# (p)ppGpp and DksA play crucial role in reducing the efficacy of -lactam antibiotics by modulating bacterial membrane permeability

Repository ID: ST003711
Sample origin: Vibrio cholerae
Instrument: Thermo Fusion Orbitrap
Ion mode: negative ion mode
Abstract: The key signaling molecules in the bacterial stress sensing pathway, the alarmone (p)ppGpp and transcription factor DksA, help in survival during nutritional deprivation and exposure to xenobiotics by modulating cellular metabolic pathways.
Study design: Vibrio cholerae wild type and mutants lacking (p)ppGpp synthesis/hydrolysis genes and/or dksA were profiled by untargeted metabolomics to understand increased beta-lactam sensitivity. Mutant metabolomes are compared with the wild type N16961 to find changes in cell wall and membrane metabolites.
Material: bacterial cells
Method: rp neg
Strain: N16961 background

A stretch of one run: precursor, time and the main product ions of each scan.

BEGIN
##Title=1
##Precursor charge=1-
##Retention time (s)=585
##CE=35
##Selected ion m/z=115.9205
# M/Z, norm. int. %
51.396, 10
55.051, 9
57.338, 11
70.593, 11
85.795, 10
90.439, 10
99.925, 100
105.693, 10
115.920, 86
END

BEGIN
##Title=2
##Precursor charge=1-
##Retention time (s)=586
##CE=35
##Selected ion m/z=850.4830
# M/Z, norm. int. %
78.959, 2
112.985, 4
140.011, 3
253.217, 100
281.248, 39
478.295, 3
714.508, 42
782.496, 11
END

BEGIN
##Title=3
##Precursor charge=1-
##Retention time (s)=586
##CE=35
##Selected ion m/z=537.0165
# M/Z, norm. int. %
58.943, 12
61.988, 35
86.870, 13
111.109, 11
112.985, 16
153.841, 11
214.994, 11
216.989, 14
233.892, 11
242.987, 15
248.123, 12
248.996, 11
252.990, 15
266.987, 14
302.985, 29
314.987, 14
316.983, 16
322.993, 23
340.983, 19
350.986, 16
352.983, 99
366.980, 24
370.992, 14
372.989, 100
376.662, 12
376.984, 15
386.986, 15
390.979, 13
392.996, 73
413.002, 27
432.682, 13
433.010, 13
436.984, 14
450.546, 13
476.984, 10
509.788, 11
END

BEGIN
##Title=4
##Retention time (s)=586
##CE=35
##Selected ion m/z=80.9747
# M/Z, norm. int. %
59.234, 92
77.957, 100
END

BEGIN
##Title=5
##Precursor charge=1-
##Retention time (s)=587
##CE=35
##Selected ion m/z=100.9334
# M/Z, norm. int. %
53.336, 99
61.331, 96
66.681, 100
86.953, 98
END

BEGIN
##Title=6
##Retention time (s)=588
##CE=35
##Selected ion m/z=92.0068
# M/Z, norm. int. %
51.946, 98
54.139, 93
55.063, 81
63.695, 100
END

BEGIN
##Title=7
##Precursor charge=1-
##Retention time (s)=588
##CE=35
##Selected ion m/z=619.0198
# M/Z, norm. int. %
61.988, 22
78.958, 7
84.117, 6
107.968, 6
152.996, 11
179.791, 6
227.201, 13
242.986, 9
255.232, 32
266.986, 13
316.983, 8
322.783, 6
340.982, 7
345.985, 10
364.983, 20
391.226, 11
392.977, 9
404.995, 11
412.983, 10
414.980, 100
428.978, 7
432.991, 9
434.986, 71
454.992, 48
474.998, 36
495.006, 18
498.982, 7
518.984, 6
553.038, 7
END

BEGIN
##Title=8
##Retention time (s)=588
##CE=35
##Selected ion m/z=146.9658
# M/Z, norm. int. %
61.988, 100
END

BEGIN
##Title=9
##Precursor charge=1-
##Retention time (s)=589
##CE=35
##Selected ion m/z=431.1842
# M/Z, norm. int. %
73.021, 30
158.978, 73
180.989, 100
192.989, 41
252.988, 38
302.987, 38
304.983, 53
310.668, 31
390.979, 43
END

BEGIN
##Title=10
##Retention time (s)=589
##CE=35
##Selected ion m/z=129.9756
# M/Z, norm. int. %
61.988, 100
END

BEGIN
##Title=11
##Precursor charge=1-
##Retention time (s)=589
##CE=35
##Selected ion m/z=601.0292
# M/Z, norm. int. %
51.919, 9
61.988, 42
68.039, 11
95.098, 10
112.985, 10
125.096, 20
187.097, 34
216.874, 11
228.989, 12
246.141, 12
257.241, 13
290.987, 13
304.982, 14
306.978, 10
316.984, 12
326.987, 26
340.983, 27
346.992, 16
364.983, 20
374.986, 12
376.982, 96
390.981, 46
396.989, 100
404.048, 11
414.979, 21
416.996, 75
437.003, 77
440.092, 11
456.972, 17
457.008, 38
460.984, 11
477.014, 18
495.001, 15
500.995, 13
END

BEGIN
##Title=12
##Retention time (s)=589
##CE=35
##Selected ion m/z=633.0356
# M/Z, norm. int. %
61.988, 54
74.932, 9
76.878, 10
105.951, 8
199.170, 11
200.173, 10
225.186, 51
226.189, 11
227.190, 13
227.201, 100
228.205, 20
253.217, 21
278.986, 10
290.986, 9
302.987, 10
305.002, 10
324.362, 9
352.984, 14
376.983, 16
388.983, 42
393.058, 9
396.990, 11
402.980, 34
408.989, 51
422.985, 13
424.986, 10
428.996, 57
449.002, 39
468.971, 23
469.008, 35
488.975, 10
489.013, 26
508.979, 10
END

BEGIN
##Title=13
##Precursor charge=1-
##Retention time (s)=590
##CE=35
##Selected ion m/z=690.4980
# M/Z, norm. int. %
61.988, 8
78.959, 5
97.882, 2
140.011, 8
149.979, 3
150.005, 4
196.038, 5
219.965, 3
227.201, 10
253.217, 94
254.221, 100
255.222, 20
255.233, 46
256.237, 35
257.239, 12
283.264, 3
349.009, 3
400.981, 3
453.283, 3
506.985, 4
507.026, 4
617.235, 3
617.551, 3
643.703, 3
663.529, 2
690.499, 47
END

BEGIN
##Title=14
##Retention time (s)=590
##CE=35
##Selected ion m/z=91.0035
# M/Z, norm. int. %
58.931, 82
58.975, 88
67.071, 83
74.992, 100
END

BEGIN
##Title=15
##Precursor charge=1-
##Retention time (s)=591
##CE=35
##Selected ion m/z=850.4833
# M/Z, norm. int. %
112.985, 4
140.011, 3
196.038, 2
253.217, 100
254.220, 2
281.249, 37
478.293, 4
714.435, 2
714.508, 49
715.510, 3
782.493, 11
END

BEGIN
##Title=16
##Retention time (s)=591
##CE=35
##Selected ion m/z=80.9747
# M/Z, norm. int. %
52.380, 91
68.713, 100
END

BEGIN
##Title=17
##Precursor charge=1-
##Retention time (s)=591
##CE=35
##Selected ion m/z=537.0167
# M/Z, norm. int. %
61.988, 26
117.935, 16
192.989, 14
204.990, 16
251.186, 14
264.990, 14
266.987, 27
302.986, 18
308.851, 13
316.984, 13
317.692, 14
322.991, 18
352.982, 100
366.980, 36
372.988, 92
388.983, 17
390.980, 27
392.996, 55
413.001, 27
432.972, 17
449.004, 14
END

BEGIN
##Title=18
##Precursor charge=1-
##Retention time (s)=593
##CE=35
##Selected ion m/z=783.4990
# M/Z, norm. int. %
78.959, 3
140.012, 5
196.038, 4
253.217, 100
254.221, 48
281.249, 37
282.252, 21
714.508, 7
715.512, 50
716.522, 3
783.499, 2
END

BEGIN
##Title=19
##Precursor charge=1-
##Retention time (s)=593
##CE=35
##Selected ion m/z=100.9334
# M/Z, norm. int. %
62.662, 100
69.278, 75
85.783, 75
END

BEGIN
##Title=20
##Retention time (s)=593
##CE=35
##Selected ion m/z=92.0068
# M/Z, norm. int. %
51.954, 77
64.090, 74
66.039, 69
70.091, 76
71.056, 75
73.057, 100
END

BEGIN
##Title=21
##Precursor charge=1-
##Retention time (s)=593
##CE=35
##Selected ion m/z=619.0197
# M/Z, norm. int. %
50.910, 6
61.988, 19
78.959, 14
105.110, 7
136.915, 8
152.996, 15
227.201, 12
236.996, 9
255.233, 44
259.866, 7
266.985, 11
290.985, 11
340.980, 9
345.984, 10
364.984, 14
374.399, 9
384.990, 9
398.984, 8
402.977, 9
409.236, 8
412.984, 9
414.979, 100
434.985, 58
450.906, 8
452.976, 12
454.993, 50
474.998, 21
495.005, 17
517.006, 7
END

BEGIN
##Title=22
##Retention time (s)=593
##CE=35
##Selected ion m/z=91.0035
# M/Z, norm. int. %
55.672, 92
62.018, 100
69.579, 93
END

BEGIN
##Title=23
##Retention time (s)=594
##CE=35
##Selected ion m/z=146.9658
# M/Z, norm. int. %
61.988, 100
102.932, 2
END

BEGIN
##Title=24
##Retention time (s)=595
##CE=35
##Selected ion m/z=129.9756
# M/Z, norm. int. %
61.988, 100
END

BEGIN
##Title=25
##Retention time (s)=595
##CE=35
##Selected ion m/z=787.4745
# M/Z, norm. int. %
78.959, 4
152.995, 7
171.006, 2
253.217, 100
254.221, 2
255.233, 35
483.271, 2
719.487, 59
720.490, 2
END

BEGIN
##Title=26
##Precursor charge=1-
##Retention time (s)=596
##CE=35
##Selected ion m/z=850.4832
# M/Z, norm. int. %
78.959, 2
112.985, 6
140.011, 4
196.038, 2
253.217, 100
281.249, 37
478.295, 3
714.508, 38
782.495, 9
END

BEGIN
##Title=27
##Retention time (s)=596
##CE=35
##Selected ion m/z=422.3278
# M/Z, norm. int. %
53.020, 19
61.988, 25
65.038, 20
70.882, 22
93.957, 22
155.894, 27
233.246, 21
242.986, 24
248.997, 25
254.985, 22
266.986, 30
278.986, 100
298.993, 94
306.254, 19
316.983, 65
318.999, 27
323.178, 22
382.973, 30
396.159, 23
END

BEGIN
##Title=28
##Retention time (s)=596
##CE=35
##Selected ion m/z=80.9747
# M/Z, norm. int. %
56.007, 85
66.726, 87
70.163, 72
73.545, 100
76.130, 85
END

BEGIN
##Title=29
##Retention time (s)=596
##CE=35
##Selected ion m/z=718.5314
# M/Z, norm. int. %
78.959, 4
152.996, 8
253.217, 100
254.221, 12
255.234, 32
283.265, 3
284.268, 4
391.226, 2
465.263, 2
718.531, 6
END

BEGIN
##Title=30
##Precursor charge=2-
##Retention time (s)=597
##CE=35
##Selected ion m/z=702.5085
# M/Z, norm. int. %
61.988, 6
181.679, 2
204.512, 2
253.217, 100
254.221, 3
255.233, 8
265.167, 2
267.233, 10
269.249, 34
330.882, 2
466.295, 5
477.980, 2
702.509, 46
END

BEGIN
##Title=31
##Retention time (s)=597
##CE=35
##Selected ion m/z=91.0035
# M/Z, norm. int. %
55.607, 91
55.858, 83
84.344, 92
89.199, 100
END

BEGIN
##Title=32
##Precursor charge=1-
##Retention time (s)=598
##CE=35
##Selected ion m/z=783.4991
# M/Z, norm. int. %
78.959, 2
140.012, 4
196.038, 4
253.217, 100
254.221, 48
281.249, 33
282.252, 22
479.297, 2
714.508, 7
715.511, 51
716.518, 3
783.501, 3
END

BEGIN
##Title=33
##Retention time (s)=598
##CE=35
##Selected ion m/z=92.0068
# M/Z, norm. int. %
50.462, 86
58.642, 66
61.391, 80
78.832, 70
80.238, 75
82.331, 70
85.389, 100
85.428, 69
END

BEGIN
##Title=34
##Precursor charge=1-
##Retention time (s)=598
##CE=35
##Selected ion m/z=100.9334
# M/Z, norm. int. %
63.822, 87
65.931, 86
73.962, 95
83.550, 100
94.765, 80
END

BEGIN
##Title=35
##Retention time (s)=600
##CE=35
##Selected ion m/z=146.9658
# M/Z, norm. int. %
61.988, 100
64.125, 2
66.326, 2
67.089, 2
84.354, 2
119.563, 2
130.571, 2
END

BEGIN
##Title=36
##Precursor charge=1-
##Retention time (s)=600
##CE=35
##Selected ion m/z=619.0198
# M/Z, norm. int. %
51.935, 16
61.988, 33
124.138, 15
130.153, 16
132.843, 14
137.037, 15
137.105, 16
152.995, 24
173.875, 16
227.202, 18
255.233, 87
312.742, 19
320.292, 16
328.982, 24
364.983, 38
391.227, 23
404.996, 20
414.980, 100
434.987, 77
452.973, 30
454.993, 54
474.999, 34
495.004, 26
END

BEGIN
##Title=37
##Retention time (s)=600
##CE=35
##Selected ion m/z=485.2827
# M/Z, norm. int. %
84.991, 2
102.872, 1
104.012, 1
155.947, 1
204.045, 2
266.986, 3
282.982, 2
290.987, 2
316.983, 2
330.756, 1
340.983, 4
348.894, 1
358.993, 2
360.985, 2
378.979, 4
380.996, 2
469.250, 2
485.282, 100
END

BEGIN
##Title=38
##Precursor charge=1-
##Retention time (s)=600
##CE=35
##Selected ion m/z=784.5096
# M/Z, norm. int. %
78.959, 4
140.011, 5
196.038, 2
253.217, 100
254.221, 24
255.223, 5
281.249, 13
282.252, 9
283.265, 23
715.512, 6
716.520, 46
717.524, 3
784.508, 3
END

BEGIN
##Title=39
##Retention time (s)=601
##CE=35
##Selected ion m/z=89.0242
# M/Z, norm. int. %
50.059, 15
59.075, 14
73.019, 16
78.908, 15
84.105, 17
89.024, 100
END

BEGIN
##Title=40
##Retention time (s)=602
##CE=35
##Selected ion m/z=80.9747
# M/Z, norm. int. %
55.452, 88
56.342, 100
64.117, 85
77.342, 84
END
